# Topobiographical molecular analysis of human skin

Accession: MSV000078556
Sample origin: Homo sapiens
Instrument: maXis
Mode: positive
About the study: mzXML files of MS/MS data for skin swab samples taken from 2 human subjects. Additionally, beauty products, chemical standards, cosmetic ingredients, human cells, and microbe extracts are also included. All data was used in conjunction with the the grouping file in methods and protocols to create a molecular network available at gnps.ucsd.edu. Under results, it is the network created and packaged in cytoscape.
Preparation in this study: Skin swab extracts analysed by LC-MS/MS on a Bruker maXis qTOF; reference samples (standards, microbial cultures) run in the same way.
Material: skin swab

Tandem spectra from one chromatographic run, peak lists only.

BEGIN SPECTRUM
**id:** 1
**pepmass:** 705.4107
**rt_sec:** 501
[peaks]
142.9369:90 239.0852:66 265.1091:67 365.1366:694 366.1401:86 541.4074:107 585.4334:1000 586.4412:248
587.4468:67 703.5091:89
END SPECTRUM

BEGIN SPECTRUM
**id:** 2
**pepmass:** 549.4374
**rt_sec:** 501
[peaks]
107.0835:176 120.0796:192 227.1285:181 263.1603:181 300.2881:181 511.4020:186 512.4014:378 540.9025:1000
541.4033:511 547.4216:293
END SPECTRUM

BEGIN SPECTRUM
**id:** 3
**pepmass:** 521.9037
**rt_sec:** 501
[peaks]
115.1126:320 117.0924:378 173.1540:752 231.1944:361 510.8912:1000 511.3971:518 513.3716:766 513.8673:509
519.4055:883 519.9037:487
END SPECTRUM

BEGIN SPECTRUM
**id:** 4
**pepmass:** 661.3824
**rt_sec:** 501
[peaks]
125.0975:342 239.0842:347 313.2694:373 369.2262:409 387.2382:622 455.3699:534 541.4091:1000 542.4097:358
625.4661:689 626.4600:352
END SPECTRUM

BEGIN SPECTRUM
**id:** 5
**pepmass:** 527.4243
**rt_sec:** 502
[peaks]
133.0859:247 493.3894:119 511.3996:92 518.8893:1000 519.3901:608 519.8920:287 521.3685:309 521.8670:223
524.3646:228 524.8661:106
END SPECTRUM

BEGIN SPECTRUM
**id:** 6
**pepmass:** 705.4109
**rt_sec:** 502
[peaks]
237.0689:114 265.1050:104 309.1236:99 365.1360:1000 366.1418:211 541.4119:112 585.4330:679 586.4349:404
587.4467:104 703.4993:176
END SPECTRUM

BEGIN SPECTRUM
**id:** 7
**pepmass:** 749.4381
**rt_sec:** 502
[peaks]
173.1517:183 231.1945:142 239.0881:171 243.1761:130 629.4620:1000 630.4615:506 647.4628:133 648.4728:338
649.4746:228 747.5215:146
END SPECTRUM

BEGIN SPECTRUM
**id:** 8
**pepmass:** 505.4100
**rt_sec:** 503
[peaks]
131.0722:235 133.0870:470 365.1317:180 467.3467:138 496.8770:1000 497.3817:751 497.8781:544 499.3537:645
499.8625:166 503.3742:161
END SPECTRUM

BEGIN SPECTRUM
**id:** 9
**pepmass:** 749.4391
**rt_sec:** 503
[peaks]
173.1529:233 239.0935:147 337.1004:211 629.4604:1000 630.4687:617 647.4708:163 649.4772:278 743.0624:150
746.6461:150 747.5572:185
END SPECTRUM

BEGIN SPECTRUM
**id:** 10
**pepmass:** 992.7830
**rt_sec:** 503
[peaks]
111.1159:676 177.1175:941 335.1471:765 535.3943:706 578.2967:706 825.4901:794 975.7111:1000 977.7305:706
989.6760:824 990.7455:853
END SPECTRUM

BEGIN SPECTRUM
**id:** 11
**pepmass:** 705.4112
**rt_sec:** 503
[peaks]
225.1499:59 239.0809:87 365.1374:1000 366.1426:196 429.2484:67 585.4344:344 586.4362:152 625.4118:63
702.6288:59 703.5109:83
END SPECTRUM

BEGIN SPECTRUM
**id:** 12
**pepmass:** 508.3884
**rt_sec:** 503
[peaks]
370.7361:480 373.2113:378 496.8763:804 497.3760:750 497.8841:257 499.3590:811 499.8597:466 505.3874:1000
505.8902:912 506.3973:378
END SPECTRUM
